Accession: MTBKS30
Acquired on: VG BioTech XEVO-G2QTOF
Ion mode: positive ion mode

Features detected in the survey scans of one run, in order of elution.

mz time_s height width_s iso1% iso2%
781.489 672 1.2e2 5 - -
605.401 672 2.5e2 5 - -
86.078 672 2.1e2 10 - -
811.431 672 1.7e2 5 - -
255.156 672 1.4e2 5 - -
112.087 674 3.3e2 21 - -
589.238 674 2.4e2 5 - -
584.473 674 2.3e2 6 - -
295.225 674 2.0e2 13 - -
605.411 674 1.9e2 8 - -
587.325 674 1.7e2 7 - -
251.184 675 3.8e2 11 - -
599.413 675 3.5e2 6 - -
242.284 675 2.8e2 12 - -
391.340 675 2.0e2 5 - -
628.505 675 1.7e2 7 - -
365.161 675 1.7e2 5 - -
347.190 675 1.3e2 6 - -
600.405 675 1.2e2 6 - -
281.243 675 2.8e2 13 - -
181.121 675 2.2e2 6 - -
413.178 675 1.6e2 4 - -
649.423 675 1.6e2 5 - -
496.408 675 1.4e2 3 - -
170.100 675 1.4e2 6 - -
191.959 676 3.0e2 3 - -
187.129 676 2.3e2 6 - -
371.256 676 2.0e2 2 - -
103.954 676 1.8e2 8 - -
254.152 676 3.5e2 17 - -
429.291 676 2.2e2 6 - -
299.705 676 1.7e2 4 - -
102.079 676 1.3e2 7 - -
184.134 677 2.4e2 7 - -
182.193 677 1.8e2 12 - -
102.089 677 1.6e2 10 - -
267.268 677 1.5e2 4 - -
231.105 677 1.4e2 8 - -
242.279 678 2.1e2 6 - -
284.326 678 2.0e2 11 - -
279.097 678 2.4e2 16 - -
284.297 678 1.6e2 6 - -
649.430 678 1.5e2 10 - -
366.173 678 1.3e2 7 - -
289.143 679 3.6e2 13 - -
459.303 679 1.6e2 7 - -
399.198 680 2.2e2 6 - -
191.962 680 1.8e2 7 - -
142.095 680 2.9e2 9 - -
335.189 680 2.7e2 9 - -
251.189 680 1.7e2 7 - -
365.176 682 2.3e2 12 - -
283.263 682 1.6e2 7 - -
379.154 683 1.5e2 9 - -
526.238 684 2.4e2 13 - -
347.186 684 2.2e2 12 - -
415.285 684 1.4e2 5 - -
124.088 684 3.5e2 11 - -
355.412 684 1.9e2 3 - -
102.075 685 1.9e2 11 - -
246.116 685 1.5e2 14 - -
569.362 686 3.4e2 5 - -
202.180 686 2.6e2 16 - -
413.168 686 1.9e2 10 - -
479.319 686 1.8e2 9 - -
339.159 686 1.2e2 4 - -
254.156 686 4.0e2 8 - -
347.176 686 2.2e2 13 - -
399.189 687 1.8e2 5 - -
610.188 687 1.6e2 14 - -
252.213 687 1.5e2 6 - -
326.377 687 1.3e2 7 - -
631.125 688 3.0e2 7 26 -
231.099 688 2.5e2 5 - -
88.076 688 1.4e2 6 - -
565.151 688 3.6e2 7 44 -
422.311 688 2.8e2 6 - -
128.104 690 3.4e2 12 - -
86.079 690 1.6e2 6 - -
354.407 691 3.8e2 12 - -
122.924 691 1.8e2 7 - -
409.272 692 4.0e2 8 - -
832.625 692 3.1e2 9 - -
207.161 692 2.9e2 13 - -
513.295 692 2.0e2 4 - -
523.844 692 2.0e2 7 - -
985.672 692 1.9e2 7 - -
365.177 692 1.9e2 10 - -
503.339 692 1.6e2 14 - -
898.578 693 3.6e2 13 - -
233.078 693 3.5e2 14 - -
468.277 693 3.0e2 9 - -
943.637 693 2.7e2 4 - -
254.160 693 1.5e2 7 - -
103.130 693 1.4e2 12 - -
468.288 694 3.8e2 7 - -
335.196 694 3.6e2 14 - -
242.284 694 3.0e2 8 - -
122.926 694 2.0e2 8 - -
191.958 694 1.7e2 7 - -
855.596 694 1.4e2 5 - -
700.553 695 3.8e2 8 - -
631.118 695 3.0e2 7 - -
235.178 695 2.1e2 19 - -
635.421 695 2.0e2 14 - -
143.125 695 1.3e2 10 - -
130.160 696 3.7e2 7 - -
591.405 696 3.3e2 5 - -
744.591 696 3.2e2 10 45 -
832.651 696 2.4e2 7 - -
552.487 696 2.1e2 8 - -
591.383 696 1.2e2 10 - -
547.389 699 2.3e2 6 - -
363.156 699 2.1e2 12 - -
436.401 699 1.9e2 8 - -
281.299 699 1.8e2 5 - -
464.435 699 1.7e2 4 - -
569.358 699 1.3e2 7 - -
985.641 700 2.2e2 3 - -
353.205 700 2.2e2 15 - -
679.448 701 1.8e2 8 - -
512.816 701 1.5e2 2 - -
136.022 701 1.7e2 14 - -
811.528 701 1.5e2 3 - -
235.140 701 1.5e2 10 - -
853.587 702 3.6e2 7 35 -
347.178 702 2.3e2 3 - -
254.147 702 2.2e2 3 - -
413.290 702 1.7e2 8 - -
331.158 702 1.4e2 13 - -
677.449 703 4.0e2 5 - -
545.370 703 2.2e2 6 - -
381.172 703 1.9e2 10 - -
321.139 703 1.4e2 6 - -
503.356 703 1.4e2 8 - -
351.194 703 3.6e2 15 - -
171.150 703 3.2e2 4 - -
612.498 703 2.4e2 4 - -
413.174 703 1.7e2 11 - -
399.179 703 1.5e2 4 - -
368.196 703 1.3e2 5 - -
347.184 704 2.7e2 5 - -
383.184 704 2.2e2 5 - -
284.327 704 1.7e2 7 - -
279.091 704 1.6e2 5 - -
722.463 704 1.6e2 5 - -
723.479 704 1.5e2 5 - -
206.886 704 1.4e2 6 - -
429.167 704 1.2e2 4 - -
565.143 704 2.8e2 7 - -
381.167 704 2.7e2 7 - -
240.161 704 2.7e2 10 - -
254.158 706 3.8e2 5 - -
112.086 706 3.2e2 8 - -
158.118 706 1.7e2 7 - -
351.201 707 3.6e2 8 - -
102.074 707 1.5e2 11 - -
526.239 707 1.5e2 14 - -
354.397 707 2.5e2 7 - -
425.164 707 2.0e2 8 - -
102.091 707 1.7e2 4 - -
321.130 707 1.2e2 7 - -
367.198 708 2.7e2 7 - -
369.205 708 2.3e2 13 - -
191.955 708 1.5e2 11 - -
279.087 708 1.4e2 4 - -
354.414 708 3.6e2 6 - -
143.129 708 1.4e2 4 - -
191.960 708 1.3e2 8 - -
122.924 709 2.4e2 29 - -
289.129 709 2.3e2 3 - -
128.104 709 3.1e2 7 - -
837.515 709 1.9e2 8 - -
235.183 709 1.8e2 21 - -
111.022 710 2.7e2 3 - -
86.079 710 2.0e2 3 - -
326.376 710 1.7e2 4 - -
235.186 710 1.5e2 9 - -
232.809 710 1.5e2 6 - -
139.915 710 2.5e2 7 - -
637.432 710 2.0e2 5 - -
100.076 710 2.0e2 3 - -
335.206 711 2.6e2 7 - -
787.461 711 1.5e2 7 - -
184.984 711 1.4e2 6 - -
224.161 711 3.3e2 8 - -
353.204 711 2.6e2 8 - -
240.156 711 2.4e2 15 - -
136.021 711 1.7e2 8 - -
545.386 711 1.6e2 9 - -
853.561 711 1.4e2 2 - -
433.335 711 1.3e2 7 - -
354.407 712 3.9e2 8 - -
815.477 712 2.2e2 5 - -
102.071 712 2.0e2 7 - -
275.127 713 2.2e2 4 - -
526.225 713 1.9e2 5 - -
765.516 713 1.5e2 11 - -
170.091 713 1.5e2 6 - -
331.151 713 1.4e2 8 - -
797.178 713 1.2e2 5 - -
114.089 714 1.4e2 4 - -
525.227 715 2.8e2 7 - -
236.141 715 2.6e2 7 - -
128.107 716 3.3e2 7 - -
182.191 716 2.9e2 13 - -
189.963 716 2.0e2 12 - -
275.121 716 1.4e2 9 - -
207.159 716 3.0e2 6 - -
515.864 716 3.0e2 5 37 -
228.198 716 2.8e2 4 - -
365.175 716 2.4e2 10 - -
1013.668 716 2.4e2 5 - -
365.153 716 1.8e2 14 - -
970.634 717 3.6e2 4 - -
284.332 717 2.7e2 4 - -
363.155 717 2.6e2 8 - -
351.182 717 2.5e2 3 - -
191.963 717 2.0e2 3 - -
494.345 717 1.8e2 4 - -
279.093 717 1.8e2 6 - -
565.154 717 1.5e2 15 - -
422.312 717 1.4e2 9 - -
765.530 717 1.4e2 10 - -
290.144 717 1.2e2 11 - -
354.404 718 3.1e2 4 - -
273.169 718 2.3e2 11 - -
128.112 718 1.5e2 6 - -
142.102 718 1.4e2 2 - -
225.169 718 1.4e2 3 - -
102.093 718 1.4e2 6 - -
548.327 718 3.5e2 6 - -
505.308 718 2.8e2 4 - -
383.180 718 2.2e2 8 - -
236.148 718 1.7e2 3 - -
334.050 718 1.4e2 3 - -
246.117 718 1.3e2 3 - -
367.193 719 2.9e2 6 - -
482.799 719 2.2e2 5 - -
971.653 719 2.1e2 6 - -
187.128 719 1.5e2 14 - -
206.888 719 1.4e2 10 - -
234.973 719 1.3e2 3 - -
493.839 719 3.7e2 4 - -
351.194 719 3.4e2 20 19 -
247.110 719 1.3e2 11 - -
482.289 720 3.3e2 9 - -
128.106 720 2.7e2 15 - -
483.295 720 1.8e2 5 - -
927.634 720 1.6e2 7 - -
368.191 720 1.2e2 13 - -
839.584 720 2.4e2 8 - -
337.208 720 2.4e2 12 - -
969.618 720 2.0e2 12 - -
284.327 720 2.0e2 5 - -
422.296 720 1.4e2 3 - -
255.158 720 1.4e2 15 - -
129.069 720 1.3e2 7 - -
838.554 721 3.6e2 6 - -
353.211 721 2.1e2 4 - -
526.231 721 1.6e2 5 - -
1013.689 721 1.3e2 6 89 -
772.610 723 2.4e2 6 - -
728.580 723 2.2e2 7 - -
816.650 723 2.0e2 5 - -
413.174 723 1.8e2 7 - -
838.598 723 1.7e2 6 - -
149.023 723 1.6e2 16 - -
927.648 723 1.3e2 8 - -
728.591 723 2.7e2 7 - -
367.178 723 2.6e2 4 - -
139.914 723 1.4e2 7 - -
102.072 723 1.3e2 5 - -
379.149 723 1.2e2 5 - -
684.567 724 2.8e2 8 - -
662.481 724 2.0e2 5 - -
530.389 724 1.9e2 6 - -
122.929 724 1.6e2 14 - -
102.089 724 1.4e2 8 - -
284.334 724 2.7e2 6 - -
231.101 724 2.6e2 9 - -
254.159 724 2.6e2 6 - -
399.184 724 2.5e2 6 - -
640.526 724 2.4e2 4 - -
882.621 724 2.2e2 6 - -
663.476 724 2.0e2 4 - -
202.181 724 1.9e2 13 - -
640.548 724 1.6e2 2 - -
100.078 724 1.6e2 5 - -
597.516 724 1.3e2 7 - -
839.560 724 1.3e2 4 - -
100.112 724 1.2e2 4 - -
363.155 725 2.8e2 9 - -
381.164 725 2.7e2 23 - -
617.458 725 2.2e2 7 - -
548.328 725 1.4e2 3 - -
552.485 725 1.3e2 5 - -
429.233 725 1.7e2 4 - -
321.140 725 1.6e2 7 - -
235.178 725 1.6e2 4 - -
369.210 725 1.4e2 9 - -
232.813 726 1.6e2 4 - -
365.171 726 3.8e2 3 - -
233.080 726 2.4e2 9 - -
112.085 726 2.2e2 4 - -
441.344 726 1.5e2 6 - -
309.109 726 1.3e2 6 - -
331.148 726 1.2e2 7 - -
441.335 727 3.8e2 7 - -
882.600 727 2.5e2 3 - -
284.331 727 2.2e2 4 - -
88.076 727 2.1e2 6 - -
189.961 727 2.1e2 9 - -
142.097 727 1.6e2 4 - -
194.947 727 1.3e2 4 - -
229.143 727 1.5e2 3 - -
508.462 727 1.3e2 3 - -
333.171 727 1.2e2 7 - -
242.285 728 3.0e2 8 - -
182.192 728 2.8e2 5 - -
429.246 728 2.0e2 9 - -
661.447 728 1.6e2 7 - -
207.156 728 2.2e2 5 - -
279.103 729 1.7e2 7 - -
705.510 729 1.9e2 6 - -
565.157 729 1.8e2 6 - -
749.505 729 1.8e2 4 - -
187.122 729 1.6e2 6 - -
189.956 731 2.3e2 5 - -
136.018 731 1.4e2 5 - -
853.550 732 2.1e2 6 - -
242.282 732 2.1e2 5 - -
277.106 732 1.4e2 7 - -
236.140 733 2.6e2 11 - -
565.139 733 1.8e2 4 - -
413.181 733 1.6e2 7 - -
353.203 733 3.2e2 3 - -
236.957 733 2.3e2 6 - -
354.417 733 2.2e2 3 - -
350.177 733 1.3e2 7 - -
485.368 733 1.3e2 3 - -
111.021 734 3.7e2 3 - -
112.087 734 3.2e2 8 - -
251.186 734 2.0e2 13 - -
369.201 734 1.9e2 5 - -
275.131 734 1.6e2 2 - -
367.173 734 1.6e2 4 - -
279.230 734 1.5e2 4 - -
466.343 734 3.2e2 8 - -
375.216 734 2.0e2 2 - -
100.074 734 1.4e2 7 - -
224.173 735 1.5e2 7 - -
385.200 735 1.4e2 4 - -
337.202 735 1.3e2 8 - -
103.955 735 1.2e2 12 - -
187.126 735 1.8e2 12 - -
363.145 735 1.2e2 3 - -
429.244 736 2.9e2 15 - -
379.149 736 1.7e2 6 - -
381.176 736 2.0e2 5 - -
116.104 736 1.4e2 3 - -
363.156 737 1.9e2 7 - -
326.374 737 1.3e2 4 - -
273.109 737 1.6e2 6 - -
731.129 737 1.4e2 6 - -
277.991 737 1.3e2 7 - -
246.116 738 2.1e2 5 - -
279.096 738 1.9e2 8 - -
391.283 738 1.6e2 7 - -
336.201 738 1.5e2 9 - -
207.162 739 3.0e2 5 - -
240.161 739 2.3e2 20 - -
399.187 739 1.5e2 6 - -
233.077 740 2.8e2 7 - -
143.119 740 1.2e2 5 - -
184.985 740 2.5e2 10 - -
565.148 740 2.3e2 3 - -
279.090 740 1.7e2 5 - -
136.020 740 1.7e2 7 - -
128.107 741 3.2e2 15 - -
525.217 741 3.2e2 3 - -
124.084 741 3.0e2 5 - -
103.131 741 1.5e2 11 - -
381.172 741 2.2e2 6 - -
429.234 741 2.0e2 5 - -
246.121 741 1.7e2 5 - -
102.092 742 1.6e2 7 - -
351.187 742 3.0e2 19 - -
229.139 742 2.5e2 10 - -
202.180 742 2.4e2 5 - -
242.285 742 2.1e2 9 - -
189.960 742 1.8e2 15 - -
100.077 742 1.4e2 6 - -
565.158 742 1.3e2 3 - -
231.099 743 3.3e2 15 - -
207.155 743 3.0e2 5 - -
338.350 743 2.4e2 4 - -
353.211 743 2.0e2 8 - -
191.956 744 1.4e2 3 - -
275.126 744 2.1e2 8 - -
